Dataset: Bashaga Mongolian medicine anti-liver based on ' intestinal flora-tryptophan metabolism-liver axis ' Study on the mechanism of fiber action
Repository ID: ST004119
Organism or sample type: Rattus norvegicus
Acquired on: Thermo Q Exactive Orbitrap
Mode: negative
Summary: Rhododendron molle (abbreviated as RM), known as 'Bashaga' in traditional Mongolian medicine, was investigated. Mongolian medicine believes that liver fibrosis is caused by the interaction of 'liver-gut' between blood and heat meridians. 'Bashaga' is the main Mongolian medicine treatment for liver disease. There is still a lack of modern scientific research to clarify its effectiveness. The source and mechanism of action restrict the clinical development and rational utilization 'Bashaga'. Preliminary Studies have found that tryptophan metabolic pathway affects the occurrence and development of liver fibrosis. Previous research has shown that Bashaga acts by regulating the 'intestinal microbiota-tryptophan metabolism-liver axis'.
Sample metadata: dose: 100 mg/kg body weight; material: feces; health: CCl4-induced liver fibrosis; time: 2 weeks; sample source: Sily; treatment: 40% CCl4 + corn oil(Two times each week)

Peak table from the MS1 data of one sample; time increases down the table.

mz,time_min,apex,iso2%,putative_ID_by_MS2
375.1817,4.63,6.7e5,-,
487.3062,4.67,4.2e6,-,
465.3216,4.67,2.0e6,5,
297.1128,4.67,1.8e6,-,
451.2698,4.67,1.3e6,-,
360.1086,4.67,1.2e6,-,
323.1859,4.67,6.6e5,-,
491.1190,4.67,5.6e5,-,
363.2175,4.70,4.4e6,2,
501.3218,4.70,2.3e6,-,
473.3268,4.74,1.9e6,5,
503.3012,4.74,1.2e6,-,
291.1236,4.77,3.3e6,-,
287.2226,4.77,1.4e6,-,
500.2974,4.77,1.3e6,-,
565.2472,4.77,5.6e5,-,
229.1439,4.85,2.7e7,1,
503.3376,4.85,8.6e6,6,
331.2487,4.85,7.8e6,3,
567.2989,4.85,2.4e6,-,
225.1490,4.85,2.4e6,-,
141.8668,4.85,2.3e6,-,
671.2749,4.85,2.1e6,-,
143.8639,4.85,1.4e6,-,
675.3057,4.85,1.1e6,-,
251.1260,4.85,9.9e5,-,
473.2909,4.85,5.5e5,-,
526.3203,4.88,2.0e6,-,
257.0816,4.88,5.3e5,-,
489.3219,4.92,2.3e6,-,
375.1843,4.95,2.6e6,4,
453.2856,4.95,2.3e6,-,
485.2905,4.95,9.3e5,-,
471.3112,4.99,3.2e6,-,
327.2174,4.99,1.4e6,-,
517.3168,4.99,9.9e5,-,
407.2800,5.03,4.7e6,5,
197.8071,5.03,2.9e6,43,
195.8100,5.03,2.1e6,-,
521.3480,5.03,1.1e6,-,
477.3220,5.03,5.2e5,-,
243.8988,5.06,1.1e6,-,
241.8985,5.17,3.1e6,-,
195.9051,5.17,1.8e6,-,
168.8860,5.17,1.5e6,-,
385.2382,5.17,7.0e5,-,
485.3268,5.17,5.7e5,-,
124.8899,5.17,5.7e5,-,
503.3376,5.21,7.3e6,6,
421.2593,5.21,3.3e6,-,
267.1600,5.21,1.2e6,-,
551.2681,5.21,9.9e5,-,
499.3063,5.21,8.2e5,-,
526.3203,5.21,7.8e5,-,
579.2626,5.25,2.3e6,-,
387.2539,5.25,1.4e6,-,
377.2001,5.25,1.2e6,-,
473.3268,5.28,6.0e6,5,
484.3025,5.28,5.6e6,5,
467.3124,5.28,1.7e6,7,
421.3068,5.28,1.1e6,-,
433.2591,5.28,9.1e5,-,
435.2750,5.28,5.7e5,-,
221.0812,5.32,1.9e6,-,
475.3065,5.32,5.8e5,-,
487.3426,5.36,2.4e7,6,
515.3009,5.36,6.8e6,-,
593.3339,5.36,2.8e6,8,
389.2696,5.36,1.1e6,-,
555.3304,5.36,6.7e5,-,
667.2528,5.36,6.0e5,-,
501.3219,5.39,1.0e7,-,
572.3199,5.39,5.6e5,-,
141.8668,5.43,1.7e6,-,
329.2331,5.43,1.6e6,-,
293.1757,5.46,1.6e6,-,
193.0861,5.50,1.4e6,-,
451.2698,5.54,1.0e6,-,
465.3221,5.54,5.9e5,-,
146.9647,5.57,2.7e6,-,
596.3227,5.64,1.7e6,-,
565.2832,5.64,1.5e6,-,
377.2000,5.64,1.5e6,-,
487.3063,5.64,8.4e5,-,
447.3115,5.64,7.6e5,-,
545.2780,5.64,6.5e5,-,
551.3040,5.64,6.3e5,-,
594.3069,5.64,5.5e5,-,
437.2903,5.68,1.3e8,4,
391.2850,5.68,9.2e7,4,
783.5765,5.68,5.0e7,16,
539.3041,5.68,8.6e6,3,
459.2724,5.68,5.7e6,3,
537.2151,5.68,4.5e6,10,
883.5010,5.68,3.6e6,21,
567.2989,5.68,3.6e6,-,
499.3059,5.68,2.2e6,-,
493.2933,5.68,2.0e6,-,
805.5585,5.68,1.5e6,-,
410.2309,5.68,1.3e6,-,
926.4824,5.68,1.2e6,28,
461.2912,5.68,1.1e6,-,
449.3270,5.68,9.7e5,-,
409.2956,5.68,7.8e5,-,
165.0182,5.68,7.7e5,-,
498.3181,5.68,7.1e5,96,
463.3065,5.68,6.7e5,-,
160.0239,5.68,6.0e5,-,
315.2538,5.72,3.2e6,-,
554.2050,5.72,8.6e5,-,
527.1863,5.72,7.5e5,26,
721.4286,5.72,6.3e5,-,
497.3486,5.72,5.9e5,-,
549.1031,5.72,5.5e5,-,
476.2624,5.72,5.5e5,-,
519.3322,5.72,5.2e5,-,
135.9697,5.72,5.2e5,-,
359.1894,5.75,1.4e7,3,
257.1754,5.75,2.8e6,5,
381.1714,5.75,9.4e5,-,
471.3111,5.79,4.5e6,-,
146.9647,5.79,2.9e6,-,
141.8668,5.79,2.3e6,-,
486.3180,5.79,2.1e6,-,
448.3058,5.79,8.7e5,-,
469.3287,5.79,5.5e5,-,
595.3495,5.82,5.6e7,8,
658.3450,5.82,5.6e6,8,
187.8600,5.82,3.3e6,-,
617.3311,5.82,2.5e6,8,
189.8571,5.82,2.1e6,-,
143.8639,5.82,1.5e6,-,
162.8379,5.82,1.2e6,-,
160.8408,5.82,1.1e6,-,
631.3261,5.82,8.5e5,31,
680.3271,5.82,7.4e5,-,
593.1298,5.82,7.1e5,-,
537.2886,5.86,6.4e6,-,
553.3200,5.86,1.6e6,-,
495.3325,5.86,6.3e5,-,
407.2798,5.93,2.7e6,-,
499.3062,5.97,1.6e7,5,
122.8928,5.97,1.3e6,-,
309.1704,5.97,7.1e5,-,
435.2747,6.00,1.8e7,-,
389.2694,6.00,9.8e6,-,
293.1756,6.00,4.4e6,-,
236.1048,6.00,1.1e6,-,
457.2568,6.00,8.4e5,-,
221.1540,6.00,6.1e5,-,
473.3269,6.04,2.2e6,-,
449.3270,6.04,1.4e6,4,
535.1995,6.04,5.8e5,-,
116.9272,6.04,5.4e5,-,
313.2383,6.11,1.7e6,-,
580.3274,6.11,1.0e6,-,
387.2540,6.11,7.5e5,-,
485.3269,6.15,4.8e6,-,
315.2540,6.15,1.4e6,-,
363.2539,6.15,8.7e5,-,
482.2866,6.15,8.2e5,-,
437.2905,6.18,3.8e6,4,
309.1705,6.26,3.5e6,-,
497.3483,6.26,8.3e5,-,
391.2852,6.29,6.2e7,4,
473.3268,6.29,1.6e7,5,
783.5768,6.29,4.3e6,17,
645.4939,6.29,2.1e6,12,
141.8669,6.29,2.1e6,62,
459.2728,6.29,1.6e6,4,
505.3533,6.29,1.3e6,-,
536.3224,6.29,1.2e6,-,
805.5588,6.29,8.0e5,-,
495.2787,6.29,5.6e5,-,
424.2467,6.33,9.2e6,3,
491.2098,6.33,1.1e6,-,
427.2615,6.33,6.5e5,38,
487.3427,6.36,7.7e6,6,
122.8928,6.40,1.8e6,-,
485.3270,6.44,6.0e6,-,
377.2695,6.44,1.3e6,-,
507.3322,6.44,5.9e5,-,
499.3065,6.44,5.5e5,-,
374.2445,6.47,1.4e6,-,
420.2501,6.47,1.4e6,-,
580.3275,6.47,9.3e5,-,
321.2068,6.51,2.4e6,-,
596.3224,6.54,1.4e6,8,
311.2226,6.58,8.8e5,-,
239.1285,6.62,2.5e6,-,
195.1382,6.62,2.1e6,-,
305.1756,6.62,9.2e5,-,
313.2383,6.72,2.0e6,-,
293.1757,6.72,1.3e6,-,
503.3376,6.72,1.1e6,-,
455.3165,6.76,8.3e5,-,
438.2621,6.80,2.5e7,3,
450.2624,6.80,8.3e5,-,
506.2494,6.80,7.9e5,-,
457.3320,6.83,5.5e7,5,
389.2695,6.83,5.2e6,3,
487.3425,6.83,2.6e6,6,
525.3192,6.83,2.2e6,7,
143.8639,6.83,1.1e6,-,
603.2620,6.83,7.7e5,20,
383.3276,6.83,5.6e5,-,
471.3111,6.87,3.5e6,-,
641.4626,6.87,6.1e5,-,
505.3533,6.94,1.5e6,-,
535.2731,6.98,2.8e6,-,
476.2779,6.98,1.2e6,-,
538.1871,7.01,5.4e5,-,
241.8985,7.05,8.9e6,36,
214.8793,7.05,5.3e6,-,
195.9051,7.05,4.9e6,1,
197.8071,7.05,3.2e6,46,
195.8100,7.05,2.6e6,-,
122.8928,7.05,2.5e6,-,
168.8860,7.05,2.3e6,33,
216.8762,7.05,1.7e6,-,
146.9374,7.05,1.3e6,-,
143.8639,7.05,1.1e6,-,
190.9275,7.05,1.0e6,-,
124.8899,7.05,8.0e5,-,
186.8967,7.05,7.7e5,-,
224.9082,7.05,7.5e5,-,
213.9159,7.05,7.5e5,-,
279.2326,7.05,6.9e5,-,
149.9119,7.05,5.8e5,-,
103.9189,7.05,5.6e5,-,
315.2539,7.08,1.3e6,-,
245.8944,7.08,1.2e6,12,
479.3012,7.16,6.7e5,-,
485.3268,7.19,2.8e6,-,
285.2069,7.19,1.4e6,-,
141.8669,7.19,1.3e6,-,
476.2779,7.23,6.8e6,-,
457.3318,7.23,4.8e6,-,
391.2851,7.26,4.8e8,4,
783.5766,7.26,1.9e8,15,
307.1911,7.26,4.3e7,2,
437.2903,7.26,3.2e7,5,
849.6231,7.26,1.5e7,20,
805.5586,7.26,1.3e7,16,C48H78NaO8-
837.4938,7.26,8.4e6,13,
427.2614,7.26,7.6e6,35,
523.3037,7.26,6.3e6,-,
836.4874,7.26,6.0e6,-,
289.1806,7.26,5.2e6,-,
459.2725,7.26,5.0e6,4,
580.3273,7.26,2.8e6,-,
500.2780,7.26,2.2e6,-,
537.2884,7.26,1.9e6,-,
449.3270,7.26,1.8e6,-,
534.1919,7.26,1.7e6,-,
495.3087,7.26,1.0e6,-,
481.2928,7.26,9.4e5,-,
474.2079,7.26,8.7e5,-,
972.6195,7.26,8.7e5,-,
391.0815,7.26,8.7e5,-,
449.2436,7.26,8.6e5,29,
433.0634,7.26,7.6e5,-,
481.1808,7.26,7.4e5,-,
487.1015,7.26,7.3e5,-,
135.9697,7.26,6.4e5,-,
508.1996,7.26,5.8e5,-,
532.2131,7.26,5.7e5,-,
126.9036,7.26,5.3e5,-,
491.2100,7.30,7.3e6,10,
476.2623,7.30,2.2e6,-,
391.4935,7.30,8.1e5,-,
460.0824,7.30,7.7e5,-,
165.0181,7.30,7.0e5,-,
501.3216,7.30,5.4e5,-,
432.0558,7.30,5.4e5,-,
781.5612,7.33,6.2e6,-,
471.3111,7.33,1.3e6,-,
910.6163,7.33,8.7e5,-,
614.3303,7.33,7.0e5,-,
389.2695,7.37,2.3e7,-,
315.2539,7.37,2.7e6,-,
564.3303,7.37,1.3e6,-,
803.5434,7.37,7.4e5,-,
588.3300,7.37,5.6e5,-,
435.2748,7.37,5.4e5,-,
141.8668,7.40,1.9e6,-,
521.2936,7.40,7.5e5,-,
214.8793,7.44,2.9e6,-,
197.8071,7.44,1.9e6,49,
122.8928,7.44,1.5e6,-,
195.8100,7.44,1.5e6,-,
168.8860,7.44,1.3e6,-,
461.3270,7.44,1.0e6,-,
487.3427,7.44,8.4e5,-,
452.2781,7.47,5.0e6,-,
337.2052,7.47,1.5e6,-,
415.2812,7.51,7.2e5,-,
455.3165,7.55,1.7e7,-,
241.8985,7.62,3.8e6,-,
423.2962,7.62,2.8e6,-,
195.9052,7.62,2.3e6,-,
146.9375,7.66,1.1e6,-,
349.2381,7.69,2.9e6,-,
433.3319,7.69,1.4e6,4,
452.2780,7.73,3.7e7,3,
271.2277,7.73,4.1e6,-,
552.2027,7.73,1.5e6,9,
520.2651,7.73,1.4e6,-,
168.8860,7.73,1.1e6,-,
141.8669,7.73,1.1e6,-,
905.5625,7.73,8.8e5,-,
537.2553,7.73,6.7e5,-,
461.3269,7.73,5.9e5,-,
311.2226,7.77,5.7e6,-,
699.3799,7.77,6.5e5,9,
725.3956,7.80,5.8e5,-,
190.9276,7.87,9.3e5,-,
540.3303,7.91,3.0e6,5,
309.2070,7.98,2.3e6,-,
523.3125,7.98,1.1e6,-,
449.3271,8.06,2.7e6,-,
295.2276,8.06,6.6e5,-,
134.8934,8.06,6.5e5,-,
429.2967,8.09,5.8e5,-,
478.2936,8.13,5.5e6,4,
483.3114,8.13,1.3e6,-,
455.3166,8.17,8.5e6,-,
725.3958,8.17,1.5e6,9,
436.2830,8.20,4.0e6,3,
683.3852,8.24,5.9e5,-,
457.3326,8.28,2.3e6,-,
373.2052,8.28,1.2e6,4,
363.2540,8.31,2.4e6,-,
128.0089,8.31,5.2e5,-,
437.3117,8.35,2.6e6,-,
233.1542,8.35,1.8e6,-,
566.3458,8.35,1.6e6,6,
134.8934,8.35,1.3e6,-,
141.8669,8.35,7.2e5,-,
493.3015,8.38,6.4e5,-,
243.8989,8.42,3.7e6,-,
245.8944,8.42,1.4e6,-,
313.2383,8.49,1.5e6,-,
466.2934,8.53,1.2e6,4,
297.2432,8.57,1.6e7,2,
485.3268,8.57,1.4e6,-,
397.1681,8.57,9.8e5,13,
462.2989,8.57,7.3e5,-,
422.1082,8.57,7.1e5,63,
328.2490,8.57,5.8e5,-,
365.2305,8.57,5.4e5,-,
407.3163,8.68,2.4e6,-,
475.3274,8.75,1.1e6,-,
568.2174,8.75,8.3e5,56,
604.1945,8.75,6.8e5,104,
128.0089,8.75,5.9e5,-,
391.2853,8.86,2.1e6,-,
377.2694,8.89,8.4e6,3,
507.3169,8.93,1.8e6,5,
407.3163,8.93,1.6e6,-,
457.3322,8.93,1.3e6,-,
375.2538,8.93,9.2e5,-,
116.9272,8.97,5.9e6,-,
399.2532,8.97,8.8e5,-,
471.3476,8.97,8.3e5,-,
537.3277,9.01,3.7e6,7,
339.2537,9.01,5.7e5,-,
361.2747,9.01,5.6e5,-,
432.2786,9.01,5.4e5,-,
563.3431,9.08,1.2e6,-,
128.0089,9.11,6.2e5,-,
436.0594,9.11,5.5e5,36,
511.3036,9.15,9.9e5,-,
507.3169,9.15,9.8e5,-,
477.3582,9.15,7.1e5,-,
475.2152,9.19,6.4e5,-,
421.2955,9.19,5.9e5,-,
521.2202,9.19,5.7e5,-,
375.2901,9.19,5.4e5,-,
441.3006,9.22,9.0e5,-,
269.2120,9.26,6.3e6,-,
250.1445,9.26,7.7e5,-,
537.3270,9.30,2.4e6,-,
480.3092,9.33,9.7e5,-,
403.2850,9.33,9.1e5,-,
299.2589,9.37,9.0e7,2,
399.1839,9.37,8.2e6,5,
563.3430,9.37,4.3e6,6,
367.2462,9.37,2.9e6,-,
418.1581,9.37,1.6e6,34,
424.1237,9.37,1.4e6,57,
460.1005,9.37,1.2e6,79,
484.1616,9.37,1.2e6,6,
382.1814,9.37,1.2e6,-,
128.0089,9.37,6.7e5,-,
435.2336,9.37,6.4e5,-,
653.4437,9.37,6.3e5,-,
415.1790,9.37,5.9e5,-,
398.1763,9.37,5.5e5,-,
471.3476,9.40,2.8e6,-,
